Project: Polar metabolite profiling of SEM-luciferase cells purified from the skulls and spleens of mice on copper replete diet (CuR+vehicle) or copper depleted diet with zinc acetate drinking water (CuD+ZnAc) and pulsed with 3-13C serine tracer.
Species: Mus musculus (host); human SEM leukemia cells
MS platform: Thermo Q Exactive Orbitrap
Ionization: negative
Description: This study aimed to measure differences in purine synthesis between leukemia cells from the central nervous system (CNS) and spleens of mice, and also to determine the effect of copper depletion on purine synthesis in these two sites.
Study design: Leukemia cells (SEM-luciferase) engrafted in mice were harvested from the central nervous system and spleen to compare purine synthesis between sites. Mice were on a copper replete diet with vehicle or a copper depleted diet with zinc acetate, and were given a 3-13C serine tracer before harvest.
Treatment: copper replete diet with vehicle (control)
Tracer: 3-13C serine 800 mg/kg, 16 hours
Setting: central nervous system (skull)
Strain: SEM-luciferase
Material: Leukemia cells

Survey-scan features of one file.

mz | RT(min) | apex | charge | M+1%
307.066 | 8.97 | 6.4e6 | 1 | 7
343.996 | 8.97 | 6.3e6 | - | -
435.080 | 9.00 | 1.3e7 | 1 | 17
426.956 | 9.02 | 4.8e6 | - | -
375.039 | 9.04 | 1.1e7 | - | -
251.526 | 9.04 | 5.1e6 | - | -
347.040 | 9.06 | 3.2e7 | 1 | 10
129.020 | 9.06 | 2.7e7 | - | -
675.074 | 9.06 | 1.7e7 | 1 | 25
94.981 | 9.06 | 9.9e6 | - | -
176.994 | 9.06 | 5.1e6 | - | -
171.007 | 9.08 | 1.8e8 | 1 | 4
356.994 | 9.08 | 7.3e6 | 1 | 11
352.998 | 9.10 | 1.9e7 | 1 | 11
75.009 | 9.10 | 1.5e7 | 1 | 3
343.021 | 9.10 | 1.3e7 | 1 | 8
87.009 | 9.10 | 9.6e6 | - | -
175.995 | 9.10 | 9.5e6 | 2 | 14
145.015 | 9.12 | 8.0e6 | - | -
363.035 | 9.18 | 8.8e6 | - | -
385.064 | 9.18 | 6.6e6 | - | -
429.060 | 9.19 | 1.5e7 | 1 | 15
94.981 | 9.19 | 1.1e7 | - | -
487.102 | 9.21 | 1.7e7 | 1 | 18
337.057 | 9.23 | 1.7e7 | 1 | 15
323.030 | 9.27 | 5.1e7 | 1 | 10
111.009 | 9.29 | 1.7e7 | - | -
339.058 | 9.29 | 8.6e6 | 1 | 16
85.030 | 9.29 | 5.6e6 | - | -
346.057 | 9.31 | 3.1e7 | 1 | 16
277.944 | 9.31 | 2.7e7 | 1 | 8
134.048 | 9.31 | 1.1e7 | 1 | 11
290.969 | 9.31 | 7.5e6 | - | -
515.057 | 9.31 | 6.4e6 | - | -
426.024 | 9.33 | 2.2e8 | 1 | 17
99.009 | 9.33 | 1.0e7 | 1 | 7
853.059 | 9.33 | 7.3e6 | 1 | 34
313.045 | 9.33 | 6.6e6 | 1 | 14
117.020 | 9.37 | 4.4e7 | 1 | 5
85.030 | 9.37 | 8.2e6 | 1 | 5
96.970 | 9.37 | 6.8e6 | - | -
147.030 | 9.39 | 1.7e8 | 1 | 6
101.025 | 9.39 | 2.2e7 | - | -
427.055 | 9.39 | 1.5e7 | 1 | 17
165.041 | 9.39 | 1.3e7 | 1 | 7
99.009 | 9.39 | 1.2e7 | 1 | 6
606.077 | 9.40 | 1.3e8 | 1 | 21
302.534 | 9.40 | 5.0e7 | 2 | 23
111.009 | 9.40 | 2.4e7 | 1 | 6
140.012 | 9.40 | 8.0e6 | - | -
191.020 | 9.42 | 1.6e8 | 1 | 7
129.020 | 9.42 | 1.4e8 | 1 | 5
153.997 | 9.42 | 7.3e7 | - | -
87.009 | 9.42 | 3.9e7 | - | -
408.048 | 9.42 | 1.1e7 | - | -
409.045 | 9.44 | 4.8e7 | 1 | 14
391.034 | 9.44 | 4.3e7 | 1 | 15
383.048 | 9.44 | 1.9e7 | - | -
401.059 | 9.44 | 1.5e7 | 1 | 16
390.038 | 9.44 | 1.0e7 | - | -
419.070 | 9.44 | 4.9e6 | 1 | 21
87.009 | 9.48 | 3.8e7 | - | -
209.031 | 9.48 | 3.0e7 | 1 | 8
101.025 | 9.48 | 1.9e7 | - | -
94.981 | 9.48 | 9.9e6 | - | -
613.144 | 9.48 | 5.7e6 | 1 | 37
341.074 | 9.52 | 5.5e6 | 1 | 15
243.028 | 9.54 | 4.9e6 | 1 | 8
78.959 | 9.58 | 2.7e7 | - | -
96.970 | 9.61 | 5.8e6 | - | -
140.012 | 9.63 | 5.2e8 | 1 | 3
281.032 | 9.63 | 1.8e8 | 1 | 5
175.025 | 9.63 | 1.3e8 | - | -
347.041 | 9.63 | 7.9e7 | 1 | 15
78.959 | 9.63 | 3.2e7 | - | -
488.061 | 9.63 | 2.4e7 | 1 | 19
704.094 | 9.63 | 1.4e7 | 1 | 15
845.115 | 9.63 | 1.2e7 | 1 | 22
422.052 | 9.63 | 1.1e7 | 1 | 11
219.979 | 9.63 | 1.1e7 | - | -
563.072 | 9.63 | 8.6e6 | 1 | 11
303.014 | 9.63 | 7.0e6 | 1 | 6
145.015 | 9.65 | 2.9e7 | - | -
101.025 | 9.65 | 2.0e7 | - | -
173.017 | 9.65 | 9.1e6 | 2 | 20
94.981 | 9.67 | 8.1e6 | - | -
153.997 | 9.69 | 6.6e7 | - | -
105.020 | 9.69 | 1.2e7 | - | -
163.025 | 9.71 | 2.4e7 | 1 | 6
75.009 | 9.71 | 1.2e7 | 1 | 3
661.050 | 9.71 | 5.3e6 | 1 | 12
207.015 | 9.73 | 2.0e7 | 1 | 6
379.009 | 9.73 | 5.5e6 | 1 | 6
759.030 | 9.73 | 5.3e6 | 1 | 15
618.008 | 9.75 | 5.2e6 | 1 | 11
237.989 | 9.77 | 7.1e7 | 1 | 3
407.029 | 9.77 | 1.6e7 | 1 | 16
78.959 | 9.79 | 3.3e7 | - | -
423.024 | 9.79 | 1.2e7 | 1 | 15
445.019 | 9.79 | 7.9e6 | 1 | 17
715.986 | 9.79 | 6.7e6 | 1 | 10
245.972 | 9.81 | 8.7e6 | 1 | 8
335.967 | 9.81 | 7.5e6 | - | -
574.964 | 9.81 | 5.1e6 | 1 | 9
101.025 | 9.82 | 9.7e6 | - | -
672.942 | 9.82 | 5.4e6 | 1 | 7
433.944 | 9.82 | 5.0e6 | - | -
96.970 | 9.84 | 1.9e8 | 1 | 0
194.947 | 9.84 | 7.6e7 | - | -
176.936 | 9.84 | 6.1e7 | - | -
292.924 | 9.84 | 1.5e7 | - | -
322.046 | 9.88 | 1.4e7 | - | -
420.023 | 9.88 | 5.7e6 | 1 | 13
106.996 | 9.90 | 1.5e7 | - | -
135.030 | 9.90 | 1.2e7 | - | -
101.025 | 9.90 | 8.8e6 | - | -
94.981 | 9.90 | 8.6e6 | - | -
129.020 | 9.96 | 2.2e7 | - | -
333.060 | 9.96 | 1.4e7 | 1 | 10
127.004 | 9.96 | 5.4e6 | - | -
96.970 | 9.98 | 1.2e8 | - | -
333.028 | 9.98 | 1.0e7 | - | -
94.981 | 9.98 | 9.3e6 | - | -
179.057 | 10.02 | 9.3e7 | 1 | 7
319.013 | 10.02 | 4.9e6 | - | -
161.046 | 10.02 | 4.7e6 | 1 | 10
133.015 | 10.05 | 4.6e8 | 1 | 5
275.022 | 10.05 | 6.8e7 | 1 | 9
115.004 | 10.05 | 4.6e7 | 1 | 5
274.026 | 10.05 | 1.7e7 | - | -
221.061 | 10.09 | 6.1e6 | - | -
317.033 | 10.11 | 5.5e6 | 1 | 10
123.999 | 10.13 | 8.6e6 | - | -
480.984 | 10.13 | 6.0e6 | 1 | 13
111.009 | 10.17 | 9.5e6 | - | -
101.025 | 10.17 | 7.9e6 | - | -
445.055 | 10.19 | 8.5e7 | 1 | 13
106.996 | 10.19 | 1.7e7 | - | -
173.010 | 10.19 | 1.2e7 | 1 | 7
168.991 | 10.19 | 8.9e6 | - | -
349.023 | 10.23 | 2.0e7 | 1 | 12
348.027 | 10.23 | 4.9e6 | - | -
106.996 | 10.29 | 1.9e7 | 1 | 10
123.999 | 10.29 | 1.0e7 | - | -
153.997 | 10.30 | 8.2e7 | 1 | 5
94.981 | 10.34 | 9.4e6 | - | -
175.025 | 10.36 | 5.6e7 | - | -
101.025 | 10.36 | 6.2e6 | - | -
207.015 | 10.38 | 5.0e7 | 1 | 7
135.030 | 10.40 | 2.3e8 | 1 | 5
423.024 | 10.40 | 1.6e8 | 1 | 13
422.028 | 10.40 | 3.9e7 | - | -
129.020 | 10.44 | 1.0e7 | - | -
565.050 | 10.46 | 6.6e7 | 1 | 18
282.021 | 10.48 | 1.3e7 | 1 | 5
426.024 | 10.53 | 7.6e7 | 1 | 17
261.949 | 10.53 | 5.5e7 | 1 | 7
263.476 | 10.53 | 2.2e7 | 2 | 26
527.957 | 10.53 | 1.3e7 | 1 | 33
516.975 | 10.53 | 7.9e6 | 2 | 51
505.990 | 10.55 | 3.0e8 | 1 | 17
175.025 | 10.55 | 4.9e7 | - | -
101.025 | 10.57 | 5.6e6 | - | -
78.959 | 10.59 | 1.4e7 | - | -
363.039 | 10.59 | 1.0e7 | 1 | 13
402.997 | 10.61 | 6.1e7 | 1 | 10
323.030 | 10.63 | 4.9e6 | 1 | 11
362.052 | 10.65 | 2.6e7 | 1 | 14
241.013 | 10.65 | 7.8e6 | 1 | 9
175.036 | 10.71 | 6.9e6 | 1 | 7
132.031 | 10.73 | 8.3e6 | 1 | 5
153.997 | 10.75 | 9.7e7 | - | -
134.048 | 10.76 | 8.5e6 | - | -
140.012 | 10.80 | 9.0e6 | - | -
373.102 | 10.82 | 4.7e6 | 1 | 15
153.997 | 10.86 | 9.9e7 | - | -
175.025 | 10.88 | 4.7e7 | - | -
133.015 | 10.90 | 5.3e6 | - | -
118.999 | 10.94 | 1.4e7 | 1 | 4
140.012 | 10.94 | 9.0e6 | - | -
153.997 | 11.00 | 1.1e8 | - | -
129.020 | 11.00 | 8.8e6 | - | -
184.986 | 11.02 | 1.1e7 | - | -
175.025 | 11.03 | 4.7e7 | - | -
101.025 | 11.03 | 5.6e6 | - | -
134.048 | 11.05 | 7.4e6 | - | -
402.013 | 11.07 | 2.5e7 | 1 | 11
123.999 | 11.15 | 1.5e7 | - | -
94.981 | 11.15 | 9.9e6 | - | -
267.037 | 11.17 | 6.2e6 | 1 | 9
198.004 | 11.19 | 1.3e7 | - | -
88.988 | 11.21 | 1.9e7 | - | -
134.048 | 11.21 | 6.8e6 | - | -
88.988 | 11.25 | 5.8e7 | - | -
209.031 | 11.28 | 1.5e7 | 1 | 8
175.025 | 11.30 | 5.1e7 | - | -
165.041 | 11.30 | 2.5e7 | 1 | 5
371.540 | 11.30 | 6.3e6 | 2 | 31
307.012 | 11.34 | 6.5e6 | 1 | 11
175.025 | 11.36 | 4.9e7 | - | -
